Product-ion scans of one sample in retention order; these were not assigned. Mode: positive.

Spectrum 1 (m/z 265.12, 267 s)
#m/z;intensity
189.1699;0.02
193.1172;0.02
203.1299;0.03
205.1251;0.03
205.9770;0.02
209.1424;0.02
219.0638;0.12
220.1042;0.04
221.0921;0.16
229.2147;0.07
233.0024;0.02
235.1217;0.06
237.1571;0.04
247.1057;1.00
248.0193;0.11

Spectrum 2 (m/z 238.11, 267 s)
#m/z;intensity
152.0122;0.02
176.1277;0.06
178.1661;0.07
179.1398;0.05
180.0311;0.02
181.8122;0.03
192.0321;1.00
193.0064;0.04
194.0294;0.10
196.1460;0.05
202.1232;0.04
208.2138;0.05
210.0533;0.08
220.0837;0.83
221.1167;0.17

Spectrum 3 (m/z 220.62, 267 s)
#m/z;intensity
93.0234;0.03
136.0388;0.05
137.1175;0.05
145.9709;0.03
148.0557;0.06
159.9789;0.08
161.1629;0.14
161.9578;0.14
164.0091;0.05
164.9394;0.05
174.0184;0.24
175.0545;0.16
176.0881;0.23
177.0806;0.14
177.9518;0.10
178.9161;0.11
184.0217;0.04
184.9950;0.04
189.0051;0.05
191.1973;0.07
192.0061;0.16
193.0310;0.22
201.9829;0.98
203.0700;1.00
203.9556;0.10
205.0216;0.06
206.1500;0.05
217.9774;0.04

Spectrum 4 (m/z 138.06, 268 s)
#m/z;intensity
81.9944;0.12
83.9797;0.24
91.0000;0.02
92.9557;0.04
95.0004;0.60
95.9198;1.00
96.9841;0.91
98.0940;0.08
109.0197;0.16
110.1052;0.60
110.8614;0.33
120.0019;0.52
120.9937;0.96
129.0982;0.14

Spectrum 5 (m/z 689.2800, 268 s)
#m/z;intensity
239.9802;0.07
286.2145;0.06
339.1910;0.06
491.0551;0.10
498.3341;0.06
499.0210;0.05
543.2584;0.11
552.6004;0.04
571.2266;0.04
610.9501;0.04
617.3170;0.05
624.6542;0.09
627.0017;0.06
629.2259;0.07
642.3074;0.05
644.2069;0.09
645.2138;0.17
651.9720;0.05
652.5983;0.10
654.2778;0.08
658.6052;0.12
660.1660;0.07
665.0628;0.07
670.1951;0.20
671.0092;1.00
671.8753;0.35
679.2564;0.12
680.6519;0.07

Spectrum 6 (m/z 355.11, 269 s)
#m/z;intensity
265.2755;0.03
275.0918;0.02
291.0599;0.02
293.2354;0.07
295.0818;0.03
296.1215;0.03
309.0500;0.13
310.0536;0.06
311.1380;0.10
312.0847;0.02
318.1042;0.04
319.0075;0.15
320.0999;0.03
325.0803;0.05
327.1346;0.02
336.1940;0.19
337.0528;1.00
338.0698;0.17

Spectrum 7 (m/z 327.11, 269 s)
#m/z;intensity
239.0635;0.03
253.1715;0.03
263.1509;0.03
265.0953;0.05
266.0262;0.03
267.0099;0.06
268.1671;0.03
270.1369;0.02
280.9568;0.15
282.0573;0.04
283.0784;0.07
285.1217;0.02
291.0232;0.12
297.0982;0.04
299.1054;0.04
308.2254;0.07
309.0602;1.00
310.0408;0.25

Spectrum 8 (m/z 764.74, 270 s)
#m/z;intensity
270.2269;0.06
319.0701;0.08
342.9440;0.12
354.1559;0.08
396.0311;0.09
412.2003;0.07
421.3271;0.10
448.9915;0.09
544.1586;0.13
563.3793;0.10
591.1041;0.14
636.0768;0.11
637.1462;0.08
646.0762;0.12
652.3242;0.11
667.3812;0.08
699.2709;0.12
702.1613;0.19
715.6902;0.09
720.0718;0.15
721.1252;0.12
728.0180;0.17
729.2045;0.27
735.3051;0.25
746.0868;1.00
747.1350;0.57
755.3450;0.07
756.7256;0.09

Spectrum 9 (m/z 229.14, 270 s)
#m/z;intensity
85.9492;0.04
110.9737;0.03
115.9396;0.21
128.9244;0.05
141.0435;0.02
145.9882;0.02
146.9279;0.11
150.9093;0.03
156.8912;0.03
158.9871;0.02
169.1116;0.04
172.1000;0.03
183.0045;0.05
185.1294;0.04
185.9640;0.03
187.0354;0.03
193.1318;0.07
194.1342;0.03
196.9432;0.02
198.0771;0.05
199.0969;0.02
201.1521;0.05
202.1495;0.03
210.1619;0.03
211.0572;1.00
212.1375;0.14

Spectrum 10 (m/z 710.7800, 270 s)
#m/z;intensity
308.7836;0.05
340.2506;0.06
380.4630;0.06
381.9724;0.06
384.6556;0.06
480.5812;0.11
496.5479;0.06
505.1138;0.11
543.0724;0.05
573.0698;0.07
603.8879;0.11
620.2761;0.07
621.0646;0.08
623.0096;0.06
629.0414;0.13
630.2327;0.18
645.9814;0.13
664.0018;0.16
665.8629;0.08
666.4446;0.19
667.5255;0.22
669.0054;0.05
674.1876;0.29
674.9999;0.39
680.2438;0.12
689.6866;0.06
692.1661;0.99
693.0805;1.00

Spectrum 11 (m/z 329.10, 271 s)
#m/z;intensity
237.0970;0.02
240.0411;0.03
247.0797;0.03
249.0382;0.02
257.0263;0.03
265.1572;0.03
266.0241;0.02
267.0330;0.04
267.9009;0.03
269.0835;0.06
270.0246;0.04
283.0667;0.15
284.0513;0.08
285.0914;0.11
286.2549;0.02
287.0564;0.02
293.1914;0.09
298.1113;0.02
299.2152;0.06
301.1470;0.07
310.1251;0.12
311.1078;1.00
312.0374;0.19
320.2647;0.05

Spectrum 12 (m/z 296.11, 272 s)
#m/z;intensity
194.1829;0.04
206.1973;0.03
208.1139;0.03
210.1943;0.02
222.1149;0.03
225.0134;0.03
232.0450;0.77
233.1303;0.07
234.1632;0.06
235.1866;0.04
236.0882;0.10
249.1031;0.07
250.0634;0.71
251.0755;0.10
252.1149;0.15
253.0800;0.03
259.1401;0.05
259.9965;0.10
261.0873;0.05
263.9400;0.03
265.1281;0.08
266.0692;0.09
266.8694;0.03
268.1435;0.04
277.0665;0.34
278.0393;1.00
279.0211;0.18
286.1837;0.03

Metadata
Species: Ircinia campana
MS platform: 7T LTQ FT Ultra, Thermo Fisher Scientific
Sample: treatment: inhalant reef water; setting: near-shore hard bottom reef; material: seawater dissolved organic matter extract; method: reverse phase LC, positive ESI, FT-ICR
Title: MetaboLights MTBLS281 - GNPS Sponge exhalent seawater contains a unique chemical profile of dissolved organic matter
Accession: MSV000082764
